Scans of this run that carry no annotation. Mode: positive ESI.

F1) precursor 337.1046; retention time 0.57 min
m/z 131.0019 -> 10 / 135.0430 -> 8 / 150.0497 -> 6 / 167.0234 -> 7 / 168.9245 -> 9 / 169.0094 -> 10 / 180.0659 -> 9 / 180.1008 -> 5 / 184.9847 -> 5 / 198.9118 -> 5 / 211.9721 -> 5 / 217.9540 -> 10 / 219.0151 -> 5 / 232.8698 -> 6 / 237.9072 -> 5 / 243.1088 -> 6 / 244.9778 -> 7 / 246.9062 -> 6 / 250.1954 -> 5 / 251.0406 -> 5 / 255.0689 -> 5 / 260.1930 -> 5 / 269.9932 -> 8 / 285.0501 -> 5 / 291.0104 -> 6 / 299.1529 -> 5 / 300.0574 -> 8 / 309.9584 -> 5 / 313.0974 -> 7 / 321.2157 -> 5 / 332.2398 -> 7 / 334.7754 -> 5 / 337.1089 -> 100.

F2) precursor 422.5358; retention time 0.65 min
m/z 85.1050 -> 25 / 100.9917 -> 32 / 104.0550 -> 21 / 112.9958 -> 32 / 142.9609 -> 29 / 149.0139 -> 79 / 182.9913 -> 27 / 206.9095 -> 24 / 208.9904 -> 31 / 233.9273 -> 43 / 236.9393 -> 29 / 238.1390 -> 54 / 243.9509 -> 58 / 245.9339 -> 39 / 283.0293 -> 20 / 294.8260 -> 25 / 300.0450 -> 27 / 313.1908 -> 31 / 317.1730 -> 40 / 317.9996 -> 21 / 322.9556 -> 30 / 329.9603 -> 38 / 331.2174 -> 22 / 331.7120 -> 38 / 349.0213 -> 31 / 349.2248 -> 41 / 373.9594 -> 21 / 376.7331 -> 34 / 376.9356 -> 35 / 377.0200 -> 100 / 377.8969 -> 30 / 384.0033 -> 26 / 397.0258 -> 66 / 397.1909 -> 22 / 402.9886 -> 21 / 413.9855 -> 31.

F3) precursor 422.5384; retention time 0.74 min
m/z 95.0469 -> 49 / 98.9809 -> 47 / 118.9978 -> 63 / 131.0043 -> 73 / 148.9980 -> 59 / 151.0051 -> 39 / 167.0238 -> 45 / 184.9911 -> 45 / 190.1570 -> 53 / 207.0365 -> 41 / 235.0181 -> 51 / 245.9385 -> 55 / 248.1195 -> 49 / 248.9124 -> 47 / 248.9805 -> 37 / 256.9280 -> 37 / 259.0174 -> 53 / 274.9400 -> 55 / 289.9345 -> 47 / 294.9544 -> 45 / 298.0001 -> 59 / 300.8437 -> 35 / 307.9474 -> 55 / 322.1153 -> 39 / 322.9596 -> 41 / 324.0876 -> 39 / 331.1835 -> 35 / 342.9685 -> 53 / 343.9399 -> 55 / 346.9489 -> 55 / 366.0153 -> 67 / 371.9809 -> 75 / 376.6823 -> 57 / 377.0272 -> 100 / 393.9680 -> 47 / 397.0289 -> 57.

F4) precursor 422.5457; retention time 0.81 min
m/z 100.9927 -> 30 / 131.0051 -> 24 / 149.0136 -> 100 / 150.0127 -> 25 / 168.9760 -> 26 / 186.0208 -> 31 / 232.9626 -> 25 / 236.9614 -> 39 / 241.0566 -> 23 / 245.9404 -> 30 / 247.9388 -> 43 / 253.9253 -> 25 / 276.8943 -> 37 / 281.9214 -> 37 / 286.9333 -> 25 / 294.9415 -> 68 / 296.0604 -> 36 / 297.9739 -> 24 / 309.9978 -> 44 / 312.9622 -> 47 / 320.9519 -> 29 / 322.1140 -> 28 / 323.9558 -> 28 / 327.9613 -> 26 / 327.9995 -> 29 / 329.6846 -> 28 / 331.2155 -> 52 / 369.8811 -> 33 / 374.0533 -> 25 / 374.8881 -> 38 / 374.9615 -> 25 / 376.7984 -> 24 / 377.0150 -> 97 / 377.1584 -> 26 / 388.9203 -> 49 / 395.9658 -> 24.

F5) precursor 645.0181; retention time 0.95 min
m/z 115.0291 -> 47 / 208.9414 -> 74 / 215.0275 -> 42 / 256.8661 -> 53 / 263.0021 -> 47 / 271.9432 -> 76 / 273.8603 -> 66 / 308.9160 -> 71 / 326.8950 -> 47 / 342.8227 -> 55 / 348.8294 -> 50 / 353.0783 -> 53 / 361.0953 -> 89 / 389.2459 -> 47 / 418.4603 -> 71 / 422.9068 -> 87 / 449.2552 -> 55 / 464.5296 -> 100 / 468.9918 -> 50 / 475.0311 -> 79 / 485.9116 -> 53 / 489.5077 -> 71 / 496.8334 -> 66 / 502.8243 -> 47 / 506.9450 -> 76 / 517.0887 -> 55 / 521.4413 -> 47 / 532.8967 -> 68 / 538.0903 -> 50 / 555.1781 -> 50 / 561.2207 -> 63 / 570.9412 -> 50.

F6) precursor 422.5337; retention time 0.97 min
m/z 102.9674 -> 27 / 130.9993 -> 40 / 149.0089 -> 48 / 157.1212 -> 29 / 167.0233 -> 90 / 193.0181 -> 39 / 208.9265 -> 26 / 224.0544 -> 36 / 226.9351 -> 32 / 229.8999 -> 27 / 247.9308 -> 27 / 265.9605 -> 39 / 266.9739 -> 34 / 268.9827 -> 23 / 269.9245 -> 22 / 274.9254 -> 30 / 276.0756 -> 22 / 276.8925 -> 31 / 286.9711 -> 31 / 287.9455 -> 36 / 288.9415 -> 26 / 289.9489 -> 36 / 305.2272 -> 23 / 310.9389 -> 34 / 314.2003 -> 23 / 326.0037 -> 40 / 330.9792 -> 25 / 331.9531 -> 47 / 341.9731 -> 45 / 376.9949 -> 100 / 378.9878 -> 29 / 380.1049 -> 42 / 384.0435 -> 23 / 387.9207 -> 43 / 401.9611 -> 40 / 420.4722 -> 42.

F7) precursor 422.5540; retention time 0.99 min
m/z 88.9727 -> 39 / 97.1017 -> 43 / 128.0706 -> 35 / 130.9629 -> 41 / 149.0090 -> 100 / 167.0239 -> 96 / 175.0385 -> 67 / 229.9383 -> 43 / 244.9196 -> 46 / 245.9342 -> 37 / 259.1445 -> 63 / 267.9743 -> 52 / 271.9181 -> 39 / 271.9846 -> 70 / 288.9368 -> 52 / 289.9207 -> 43 / 302.9618 -> 39 / 303.9099 -> 39 / 308.3857 -> 52 / 310.0186 -> 39 / 331.1801 -> 43 / 332.9817 -> 57 / 337.2015 -> 46 / 346.0285 -> 35 / 351.0262 -> 41 / 353.9650 -> 72 / 357.2256 -> 48 / 377.0143 -> 41 / 379.0252 -> 85 / 404.8283 -> 50.

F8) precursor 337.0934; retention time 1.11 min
m/z 120.9976 -> 57 / 151.1130 -> 60 / 169.0184 -> 100 / 197.0153 -> 33 / 201.0161 -> 47 / 202.8939 -> 38 / 209.1277 -> 40 / 211.1788 -> 45 / 215.9865 -> 33 / 263.0039 -> 67 / 265.0122 -> 38 / 281.0096 -> 27 / 281.1272 -> 37 / 281.2243 -> 38 / 282.8811 -> 50 / 292.8835 -> 32 / 303.0143 -> 37 / 314.9383 -> 30 / 316.0049 -> 52 / 335.1504 -> 33 / 335.1851 -> 30.

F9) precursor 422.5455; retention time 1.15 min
m/z 80.9452 -> 22 / 130.9999 -> 28 / 149.0138 -> 100 / 167.0192 -> 42 / 168.0114 -> 23 / 189.0119 -> 38 / 194.9066 -> 27 / 220.9657 -> 28 / 248.0089 -> 22 / 260.9917 -> 39 / 265.9352 -> 30 / 272.0049 -> 33 / 277.9659 -> 23 / 288.9622 -> 41 / 303.1344 -> 22 / 333.0393 -> 39 / 336.3443 -> 22 / 337.1563 -> 22 / 338.2266 -> 33 / 339.9975 -> 31 / 341.0460 -> 23 / 344.0944 -> 33 / 351.9601 -> 28 / 352.9173 -> 24 / 354.2150 -> 21 / 361.9319 -> 31 / 364.9335 -> 26 / 373.3635 -> 28 / 377.0142 -> 79 / 379.1405 -> 31 / 384.0634 -> 29 / 390.8156 -> 24 / 391.4166 -> 22 / 397.0110 -> 34 / 402.1767 -> 36 / 405.7912 -> 21.

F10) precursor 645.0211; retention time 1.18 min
m/z 268.9865 -> 11 / 288.9367 -> 12 / 318.9507 -> 11 / 323.8394 -> 18 / 337.9355 -> 20 / 369.0344 -> 10 / 371.0003 -> 18 / 403.3245 -> 12 / 421.9349 -> 10 / 428.9838 -> 10 / 443.4440 -> 10 / 450.0313 -> 11 / 456.9424 -> 15 / 485.0712 -> 12 / 500.9860 -> 13 / 520.0422 -> 18 / 523.0808 -> 15 / 528.8655 -> 15 / 534.5350 -> 18 / 546.4680 -> 15 / 602.0170 -> 11 / 607.4037 -> 13 / 622.0474 -> 14 / 645.0186 -> 100.

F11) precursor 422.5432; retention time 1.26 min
m/z 131.0029 -> 47 / 149.0088 -> 44 / 161.9780 -> 89 / 167.0237 -> 56 / 201.0044 -> 61 / 207.0202 -> 56 / 209.0918 -> 47 / 219.0167 -> 69 / 246.9896 -> 94 / 247.9945 -> 47 / 280.9984 -> 56 / 283.0325 -> 69 / 288.9636 -> 67 / 289.9298 -> 78 / 290.9953 -> 64 / 309.9497 -> 72 / 318.8867 -> 86 / 322.8463 -> 67 / 335.0573 -> 50 / 351.9601 -> 83 / 355.2175 -> 56 / 359.2110 -> 53 / 363.9356 -> 61 / 375.2238 -> 47 / 376.4584 -> 94 / 381.2799 -> 58 / 382.4364 -> 100 / 393.9687 -> 50 / 413.9906 -> 81 / 415.9662 -> 53.

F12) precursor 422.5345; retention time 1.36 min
m/z 84.9593 -> 52 / 86.9754 -> 31 / 113.1297 -> 46 / 115.0356 -> 42 / 128.9854 -> 40 / 131.0033 -> 83 / 148.9979 -> 42 / 149.0125 -> 46 / 167.0247 -> 100 / 170.0257 -> 38 / 194.1120 -> 38 / 220.9692 -> 44 / 223.0402 -> 56 / 232.9634 -> 60 / 242.9175 -> 58 / 243.9513 -> 33 / 251.9275 -> 33 / 265.9424 -> 33 / 322.9927 -> 46 / 332.9431 -> 92 / 336.9632 -> 50 / 338.0300 -> 42 / 360.9422 -> 44 / 366.9664 -> 52 / 368.9541 -> 50 / 373.1562 -> 38 / 375.8738 -> 58 / 377.0132 -> 67 / 377.4655 -> 54 / 379.9862 -> 33 / 387.2344 -> 38 / 395.9784 -> 35 / 403.1655 -> 33 / 405.2409 -> 50 / 417.9581 -> 31.

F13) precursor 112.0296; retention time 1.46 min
m/z 75.0100 -> 6 / 78.9992 -> 8 / 80.0112 -> 10 / 90.0147 -> 9 / 93.0216 -> 59 / 97.0080 -> 12 / 97.0288 -> 10 / 99.0180 -> 18 / 102.0246 -> 10 / 106.0271 -> 12 / 107.0218 -> 16 / 112.0278 -> 100.

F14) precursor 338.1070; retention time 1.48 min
m/z 109.0945 -> 13 / 150.9768 -> 14 / 157.0718 -> 18 / 169.0237 -> 22 / 186.0223 -> 16 / 211.9909 -> 17 / 228.0519 -> 19 / 233.0339 -> 17 / 245.0345 -> 19 / 255.9755 -> 21 / 262.9981 -> 39 / 264.8649 -> 17 / 331.1920 -> 18 / 338.1080 -> 100.

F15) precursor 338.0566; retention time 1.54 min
m/z 131.0047 -> 37 / 132.9576 -> 24 / 140.0705 -> 27 / 151.0078 -> 27 / 155.0028 -> 35 / 171.0161 -> 27 / 172.0071 -> 20 / 173.9973 -> 28 / 207.9990 -> 24 / 216.9045 -> 24 / 218.9314 -> 34 / 219.9216 -> 28 / 220.0298 -> 57 / 235.9980 -> 24 / 238.0386 -> 40 / 255.0310 -> 28 / 256.0486 -> 55 / 256.1726 -> 42 / 256.8361 -> 27 / 263.0082 -> 30 / 264.0073 -> 39 / 277.0502 -> 30 / 281.0433 -> 27 / 281.8708 -> 25 / 282.0266 -> 100 / 282.9283 -> 33 / 286.9279 -> 27 / 297.0047 -> 28 / 300.0405 -> 30 / 315.0196 -> 30.

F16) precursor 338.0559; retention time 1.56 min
m/z 130.9979 -> 73 / 141.1022 -> 27 / 169.0202 -> 20 / 203.0175 -> 32 / 210.0368 -> 21 / 212.1598 -> 29 / 223.0500 -> 34 / 226.0396 -> 30 / 236.0154 -> 23 / 241.9058 -> 40 / 245.0078 -> 41 / 246.0115 -> 23 / 254.0311 -> 46 / 256.0517 -> 22 / 258.9918 -> 26 / 260.9782 -> 35 / 263.0157 -> 26 / 263.9915 -> 27 / 264.0273 -> 29 / 264.9966 -> 26 / 281.0135 -> 26 / 282.0320 -> 100 / 283.0373 -> 20 / 294.0717 -> 32 / 310.0301 -> 21 / 310.9601 -> 38 / 323.1794 -> 30 / 328.9123 -> 28 / 338.0510 -> 56.

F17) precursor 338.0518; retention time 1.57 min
m/z 150.0177 -> 25 / 169.0166 -> 26 / 195.0428 -> 19 / 199.0147 -> 27 / 219.0046 -> 28 / 245.0406 -> 18 / 246.0075 -> 50 / 246.9627 -> 22 / 254.0349 -> 15 / 256.0482 -> 31 / 263.0067 -> 22 / 263.0271 -> 24 / 264.0138 -> 73 / 268.9629 -> 25 / 273.0246 -> 26 / 275.0389 -> 19 / 282.0246 -> 71 / 283.0271 -> 40 / 294.9088 -> 21 / 295.0215 -> 17 / 297.9612 -> 24 / 300.1394 -> 18 / 301.0468 -> 23 / 310.0038 -> 21 / 315.9601 -> 25 / 333.9685 -> 15 / 338.0558 -> 100.

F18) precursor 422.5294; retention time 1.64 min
m/z 99.0748 -> 21 / 131.0008 -> 31 / 149.0104 -> 28 / 155.0321 -> 11 / 170.0580 -> 11 / 206.9501 -> 9 / 243.9403 -> 11 / 246.9505 -> 21 / 247.9301 -> 11 / 248.9632 -> 10 / 276.9734 -> 14 / 284.1454 -> 12 / 285.9557 -> 11 / 311.9489 -> 12 / 313.1872 -> 15 / 317.0193 -> 18 / 329.0227 -> 11 / 330.7786 -> 10 / 331.2103 -> 15 / 339.1137 -> 11 / 345.0133 -> 15 / 352.9453 -> 13 / 354.9048 -> 12 / 355.4382 -> 15 / 359.2045 -> 10 / 362.9592 -> 13 / 364.9588 -> 12 / 368.9510 -> 11 / 377.0173 -> 100 / 380.1393 -> 25 / 380.2437 -> 12 / 385.7680 -> 20 / 386.0271 -> 27 / 396.9502 -> 16 / 397.0247 -> 33 / 403.0192 -> 15.

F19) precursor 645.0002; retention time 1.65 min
m/z 228.0230 -> 29 / 246.8723 -> 29 / 254.9485 -> 23 / 269.9166 -> 30 / 274.7314 -> 48 / 309.0053 -> 41 / 324.9938 -> 23 / 337.2041 -> 27 / 352.9358 -> 20 / 354.8308 -> 23 / 360.9023 -> 39 / 374.9821 -> 20 / 439.8831 -> 35 / 443.9369 -> 28 / 449.1138 -> 19 / 462.9889 -> 46 / 464.9840 -> 31 / 522.0024 -> 31 / 547.4803 -> 39 / 550.9357 -> 20 / 553.2234 -> 22 / 557.1052 -> 28 / 583.0222 -> 20 / 597.6227 -> 23 / 599.3995 -> 39 / 601.1801 -> 28 / 614.0897 -> 19 / 621.0565 -> 20 / 642.4700 -> 22 / 645.0038 -> 100.

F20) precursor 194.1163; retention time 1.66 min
m/z 94.0709 -> 7 / 112.0286 -> 8 / 130.9981 -> 8 / 135.0409 -> 5 / 136.0424 -> 5 / 142.9792 -> 5 / 147.0296 -> 12 / 149.0027 -> 7 / 151.1006 -> 12 / 153.9759 -> 6 / 160.0377 -> 6 / 162.9674 -> 6 / 164.9858 -> 22 / 167.0222 -> 14 / 169.9774 -> 8 / 170.9758 -> 11 / 171.0706 -> 6 / 175.0975 -> 11 / 176.0249 -> 8 / 177.0111 -> 7 / 182.9860 -> 9 / 185.0356 -> 10 / 188.9520 -> 11 / 192.0417 -> 7 / 194.1151 -> 100.

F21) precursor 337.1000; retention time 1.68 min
m/z 131.0056 -> 58 / 151.0096 -> 42 / 162.0467 -> 48 / 167.0222 -> 56 / 169.0119 -> 35 / 169.9912 -> 54 / 174.0175 -> 58 / 182.9305 -> 60 / 187.0280 -> 100 / 215.2121 -> 52 / 232.0108 -> 46 / 244.0946 -> 35 / 246.0072 -> 42 / 250.9386 -> 56 / 263.0037 -> 94 / 265.1707 -> 56 / 272.2147 -> 35 / 279.0343 -> 52 / 279.9036 -> 46 / 281.0150 -> 42 / 296.0983 -> 67 / 300.0328 -> 35 / 335.0860 -> 69 / 335.1795 -> 56.

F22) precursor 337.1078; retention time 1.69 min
m/z 131.0129 -> 6 / 151.0036 -> 5 / 167.0226 -> 9 / 169.0174 -> 4 / 190.0145 -> 5 / 193.9959 -> 7 / 202.0826 -> 3 / 225.8875 -> 5 / 226.9968 -> 6 / 235.0113 -> 4 / 238.0350 -> 6 / 244.9957 -> 4 / 254.0092 -> 4 / 256.0379 -> 4 / 258.8709 -> 3 / 263.0005 -> 9 / 277.9196 -> 7 / 279.1804 -> 8 / 282.0114 -> 6 / 295.0120 -> 4 / 301.0938 -> 6 / 334.1457 -> 4 / 335.1712 -> 7 / 337.1042 -> 100.

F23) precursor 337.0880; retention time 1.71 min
m/z 149.0077 -> 100 / 151.0045 -> 44 / 151.9817 -> 38 / 157.0956 -> 50 / 169.0178 -> 86 / 171.0225 -> 44 / 188.9434 -> 42 / 207.0121 -> 40 / 217.0499 -> 34 / 220.9195 -> 44 / 224.8957 -> 82 / 244.9897 -> 46 / 251.0436 -> 34 / 259.9395 -> 58 / 260.0056 -> 62 / 262.9247 -> 62 / 262.9991 -> 34 / 264.0078 -> 44 / 264.0608 -> 60 / 265.0127 -> 74 / 280.9921 -> 40 / 281.9716 -> 42 / 282.0169 -> 36 / 288.8398 -> 36 / 299.9400 -> 58 / 303.0101 -> 38 / 332.9646 -> 38.

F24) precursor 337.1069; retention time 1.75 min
m/z 104.0509 -> 5 / 149.0155 -> 5 / 174.0254 -> 4 / 187.0285 -> 5 / 192.0508 -> 6 / 194.9523 -> 3 / 196.8313 -> 4 / 205.0397 -> 4 / 210.9294 -> 6 / 220.9685 -> 4 / 228.1358 -> 4 / 239.1630 -> 3 / 268.8764 -> 5 / 281.0197 -> 11 / 299.9706 -> 6 / 307.8160 -> 6 / 313.2353 -> 4 / 314.9390 -> 7 / 320.9738 -> 4 / 323.9769 -> 4 / 331.2030 -> 3 / 337.1023 -> 100.

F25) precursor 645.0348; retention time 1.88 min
m/z 83.0195 -> 53 / 88.0632 -> 76 / 246.9812 -> 53 / 255.9256 -> 55 / 262.0473 -> 55 / 264.8920 -> 61 / 275.9500 -> 47 / 285.0217 -> 74 / 358.9173 -> 58 / 361.3344 -> 97 / 405.4912 -> 100 / 415.9688 -> 61 / 422.9763 -> 76 / 434.3938 -> 90 / 446.9939 -> 79 / 454.9905 -> 90 / 458.0814 -> 84 / 483.3250 -> 63 / 495.9066 -> 47 / 498.0054 -> 55 / 505.4248 -> 79 / 511.5807 -> 100 / 518.9806 -> 58 / 525.1475 -> 66 / 531.6837 -> 61 / 543.1285 -> 63 / 544.9135 -> 58 / 553.7607 -> 71 / 558.3655 -> 50 / 565.0077 -> 74 / 581.4194 -> 71 / 583.7975 -> 61 / 585.0103 -> 95 / 590.6176 -> 84 / 596.9924 -> 61 / 605.0912 -> 61.

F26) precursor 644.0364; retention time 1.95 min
m/z 84.0448 -> 60 / 135.1243 -> 74 / 186.0273 -> 80 / 242.8428 -> 51 / 268.2645 -> 97 / 327.1172 -> 54 / 331.2122 -> 66 / 340.4154 -> 49 / 350.0034 -> 51 / 365.9884 -> 60 / 368.9400 -> 46 / 375.8500 -> 57 / 392.0702 -> 63 / 397.9667 -> 54 / 399.8257 -> 86 / 407.9343 -> 89 / 414.3607 -> 80 / 432.4243 -> 60 / 447.0600 -> 63 / 453.0888 -> 100 / 479.9088 -> 69 / 484.9789 -> 57 / 490.0287 -> 74 / 490.9743 -> 66 / 511.2120 -> 46 / 522.9575 -> 57 / 540.0050 -> 86 / 541.0755 -> 66 / 609.3311 -> 91 / 637.9717 -> 57 / 642.3122 -> 49.

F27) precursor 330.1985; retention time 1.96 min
m/z 84.9582 -> 21 / 86.0971 -> 66 / 98.0590 -> 41 / 126.0534 -> 67 / 149.0631 -> 19 / 156.0776 -> 100 / 157.0771 -> 39 / 167.0213 -> 27 / 175.0774 -> 24 / 176.9630 -> 24 / 183.1479 -> 40 / 195.1240 -> 39 / 201.1364 -> 21 / 206.0005 -> 26 / 207.1066 -> 21 / 211.0250 -> 30 / 211.1437 -> 70 / 218.9342 -> 29 / 223.0489 -> 18 / 233.0334 -> 21 / 251.0163 -> 22 / 267.9076 -> 22 / 273.0116 -> 21 / 273.0889 -> 27 / 273.7141 -> 21 / 273.9288 -> 47 / 274.1558 -> 81 / 275.0050 -> 36 / 286.9542 -> 31 / 289.0002 -> 26 / 289.9399 -> 19 / 293.0462 -> 19 / 293.9310 -> 22 / 305.0280 -> 42 / 312.1903 -> 21 / 330.1985 -> 34.

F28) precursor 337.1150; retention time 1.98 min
m/z 117.9899 -> 24 / 149.0148 -> 94 / 167.0270 -> 100 / 188.0315 -> 58 / 201.0502 -> 50 / 202.0509 -> 30 / 206.1083 -> 35 / 244.9941 -> 32 / 260.9270 -> 35 / 263.0123 -> 50 / 263.8889 -> 64 / 265.2469 -> 30 / 266.9706 -> 50 / 293.0101 -> 30 / 304.3047 -> 41 / 313.0534 -> 26 / 319.1996 -> 26 / 321.0882 -> 24 / 326.1133 -> 39 / 335.0065 -> 49.

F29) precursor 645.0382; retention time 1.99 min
m/z 126.0442 -> 68 / 231.9551 -> 60 / 242.9790 -> 38 / 321.8517 -> 79 / 322.9952 -> 47 / 323.1491 -> 38 / 332.2213 -> 53 / 337.2121 -> 43 / 387.1847 -> 34 / 438.9178 -> 49 / 471.0313 -> 36 / 494.1407 -> 36 / 495.9096 -> 64 / 506.9817 -> 43 / 511.5271 -> 66 / 517.0635 -> 34 / 525.1594 -> 62 / 529.0458 -> 43 / 531.4584 -> 64 / 548.3249 -> 40 / 552.8598 -> 47 / 565.0840 -> 68 / 575.0994 -> 53 / 602.0308 -> 77 / 622.0396 -> 100.

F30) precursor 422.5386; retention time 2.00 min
m/z 125.9935 -> 67 / 145.0471 -> 90 / 149.0194 -> 100 / 149.1358 -> 54 / 167.0264 -> 82 / 190.1381 -> 69 / 225.9918 -> 82 / 226.9886 -> 49 / 229.9651 -> 49 / 242.9081 -> 79 / 251.9068 -> 51 / 256.8861 -> 46 / 261.1037 -> 97 / 297.0175 -> 59 / 301.0576 -> 54 / 301.1033 -> 59 / 304.9897 -> 56 / 306.9721 -> 54 / 313.2136 -> 59 / 330.0988 -> 51 / 337.1078 -> 59 / 337.2076 -> 59 / 341.1505 -> 67 / 344.8223 -> 59 / 349.9582 -> 49 / 356.9840 -> 46 / 362.9382 -> 82 / 366.9919 -> 59 / 373.9273 -> 56 / 376.0344 -> 46 / 376.7132 -> 69 / 376.8494 -> 77 / 376.9046 -> 49 / 377.0143 -> 54 / 386.1444 -> 46 / 413.9846 -> 59.

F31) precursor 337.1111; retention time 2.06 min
m/z 96.9922 -> 53 / 149.0174 -> 100 / 151.0056 -> 49 / 161.0256 -> 43 / 167.0164 -> 49 / 186.1040 -> 49 / 208.0032 -> 47 / 209.0352 -> 37 / 234.9316 -> 45 / 247.0499 -> 47 / 262.9721 -> 39 / 263.0043 -> 57 / 280.9635 -> 51 / 296.9066 -> 43 / 298.9494 -> 84 / 313.2081 -> 35 / 331.2087 -> 35.

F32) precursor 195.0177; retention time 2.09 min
m/z 99.9867 -> 50 / 111.9792 -> 52 / 131.0014 -> 48 / 135.0479 -> 100 / 136.0367 -> 39 / 148.0396 -> 52 / 149.0140 -> 35 / 158.0183 -> 87 / 167.0222 -> 50 / 176.9779 -> 65 / 177.0038 -> 83 / 178.0235 -> 50 / 191.0181 -> 67.

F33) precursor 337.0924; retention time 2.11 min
m/z 130.1612 -> 41 / 148.9705 -> 49 / 149.0166 -> 100 / 168.9864 -> 67 / 187.0289 -> 51 / 187.1431 -> 57 / 190.9510 -> 53 / 192.9280 -> 35 / 224.9098 -> 55 / 240.9257 -> 63 / 244.9989 -> 39 / 246.0822 -> 47 / 246.9214 -> 41 / 249.9439 -> 39 / 253.0263 -> 39 / 261.0721 -> 41 / 263.0041 -> 82 / 263.9131 -> 59 / 298.0229 -> 43 / 314.0740 -> 59 / 331.2182 -> 49 / 334.9684 -> 43.

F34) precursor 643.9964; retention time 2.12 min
m/z 168.9809 -> 75 / 205.0415 -> 60 / 273.1339 -> 58 / 287.0154 -> 100 / 299.1532 -> 73 / 318.8932 -> 58 / 363.8813 -> 82 / 381.2984 -> 45 / 388.3653 -> 58 / 399.8087 -> 43 / 402.9554 -> 43 / 407.9857 -> 67 / 429.0926 -> 55 / 433.3453 -> 88 / 435.0658 -> 48 / 445.8784 -> 45 / 445.9950 -> 65 / 449.9906 -> 88 / 457.5168 -> 75 / 461.0423 -> 48 / 463.8360 -> 48 / 472.7585 -> 43 / 473.8857 -> 50 / 491.8815 -> 80 / 512.8970 -> 43 / 518.8673 -> 90 / 543.2349 -> 45 / 543.9116 -> 80 / 546.9223 -> 43 / 555.2288 -> 45 / 572.0136 -> 45 / 593.9367 -> 60 / 605.5734 -> 60 / 622.8338 -> 52 / 641.0129 -> 50 / 642.1386 -> 58.

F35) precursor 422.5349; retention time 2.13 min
m/z 97.9961 -> 35 / 127.0381 -> 24 / 129.0983 -> 29 / 131.0030 -> 95 / 132.1036 -> 28 / 134.9892 -> 29 / 161.0121 -> 26 / 167.0220 -> 31 / 168.0295 -> 29 / 207.9533 -> 23 / 224.9787 -> 26 / 225.0375 -> 21 / 227.9314 -> 28 / 246.0132 -> 25 / 260.9169 -> 22 / 274.9614 -> 24 / 298.9940 -> 22 / 299.8562 -> 35 / 311.9196 -> 36 / 317.9700 -> 22 / 322.0661 -> 27 / 328.9614 -> 23 / 331.1459 -> 25 / 352.9583 -> 32 / 357.2205 -> 41 / 360.0324 -> 21 / 368.0557 -> 21 / 375.0149 -> 25 / 377.0144 -> 100 / 378.3307 -> 26 / 381.2132 -> 27 / 382.1676 -> 22 / 384.9487 -> 23 / 386.0219 -> 34 / 388.9729 -> 23 / 397.0341 -> 21.

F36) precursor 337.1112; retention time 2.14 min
m/z 87.1012 -> 41 / 130.0629 -> 35 / 130.9956 -> 31 / 142.1190 -> 29 / 149.0171 -> 57 / 151.0073 -> 35 / 152.0465 -> 50 / 189.0045 -> 26 / 199.0294 -> 38 / 200.1716 -> 37 / 214.0966 -> 29 / 216.9192 -> 31 / 223.0598 -> 38 / 244.0121 -> 49 / 244.9818 -> 56 / 251.1093 -> 31 / 253.9603 -> 46 / 259.0397 -> 24 / 260.9271 -> 32 / 261.0222 -> 53 / 263.0083 -> 100 / 271.9613 -> 37 / 280.8726 -> 24 / 282.1164 -> 25 / 284.0439 -> 29 / 293.0559 -> 25 / 316.0359 -> 34 / 322.0629 -> 28 / 335.2231 -> 29.

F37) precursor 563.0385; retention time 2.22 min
m/z 156.0140 -> 4 / 192.9319 -> 5 / 213.9874 -> 4 / 216.1329 -> 4 / 220.0303 -> 5 / 248.9118 -> 4 / 271.0370 -> 12 / 272.0395 -> 5 / 288.9694 -> 6 / 291.9210 -> 6 / 292.9254 -> 5 / 293.0131 -> 100 / 293.9937 -> 5 / 294.0218 -> 7 / 294.2661 -> 4 / 295.1096 -> 5 / 301.1257 -> 6 / 311.0248 -> 6 / 319.2313 -> 6 / 319.3851 -> 4 / 319.9810 -> 7 / 340.8524 -> 5 / 345.9962 -> 5 / 351.9911 -> 7 / 354.0033 -> 5 / 363.0108 -> 5 / 377.0432 -> 5 / 387.0531 -> 7 / 387.4654 -> 7 / 393.8527 -> 5 / 405.0307 -> 7 / 487.1636 -> 4 / 488.0157 -> 8 / 516.2744 -> 12 / 518.1029 -> 5 / 561.3369 -> 5.

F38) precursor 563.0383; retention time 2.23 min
m/z 156.0108 -> 6 / 205.0238 -> 3 / 266.0345 -> 3 / 271.0291 -> 13 / 273.0295 -> 3 / 293.0124 -> 100 / 294.0171 -> 16 / 295.0182 -> 3 / 311.0276 -> 9 / 337.9829 -> 5 / 345.0095 -> 5 / 363.0036 -> 6 / 364.0045 -> 3 / 409.2175 -> 3 / 443.1879 -> 4 / 450.9279 -> 3 / 455.4354 -> 5 / 467.8268 -> 4 / 473.5213 -> 4 / 478.8970 -> 4 / 481.4061 -> 6 / 493.5231 -> 4 / 529.9736 -> 4 / 539.8934 -> 4.

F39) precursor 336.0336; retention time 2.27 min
m/z 86.1053 -> 65 / 110.0604 -> 39 / 127.0881 -> 35 / 149.0134 -> 39 / 151.0899 -> 63 / 155.0122 -> 39 / 156.0079 -> 82 / 169.0182 -> 31 / 177.1218 -> 35 / 197.0275 -> 49 / 215.9231 -> 43 / 222.1236 -> 65 / 223.0450 -> 47 / 231.0371 -> 41 / 238.0730 -> 45 / 246.0271 -> 31 / 256.0117 -> 33 / 262.0247 -> 33 / 263.0463 -> 47 / 264.1190 -> 39 / 278.9625 -> 35 / 280.0376 -> 41 / 288.9426 -> 45 / 290.0109 -> 57 / 292.9541 -> 39 / 295.7303 -> 100 / 297.9882 -> 33 / 305.1059 -> 47 / 306.9561 -> 35 / 308.0186 -> 51 / 308.9419 -> 45 / 311.0184 -> 37 / 314.0542 -> 39 / 318.1693 -> 43 / 329.9827 -> 37 / 330.9330 -> 39.

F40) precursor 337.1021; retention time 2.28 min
m/z 86.0615 -> 5 / 117.9328 -> 7 / 118.0057 -> 9 / 145.9909 -> 5 / 149.0120 -> 20 / 150.9677 -> 9 / 151.0054 -> 4 / 167.0187 -> 6 / 179.0816 -> 11 / 181.0275 -> 6 / 182.0345 -> 5 / 182.1164 -> 4 / 185.0442 -> 5 / 190.0063 -> 6 / 198.9741 -> 6 / 226.1040 -> 4 / 241.1051 -> 8 / 242.7832 -> 6 / 251.0298 -> 7 / 262.9301 -> 4 / 263.0026 -> 10 / 278.9839 -> 7 / 279.1240 -> 6 / 283.9867 -> 5 / 288.9737 -> 7 / 297.0569 -> 7 / 298.0670 -> 5 / 310.0458 -> 4 / 320.8926 -> 6 / 335.0724 -> 5 / 335.2595 -> 8 / 337.1064 -> 100.

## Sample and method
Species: Homo sapiens
Acquired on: impact
Study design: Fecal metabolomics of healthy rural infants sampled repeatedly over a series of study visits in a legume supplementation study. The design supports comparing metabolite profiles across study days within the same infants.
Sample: material: feces; method: C18 reverse phase, ESI positive, Maxis Impact HD; clinical group: healthy; extract: ethanol-water (9:1); time: day 24
Project: Malawi Legume Study
Tags: Stool, metabolomics
Repository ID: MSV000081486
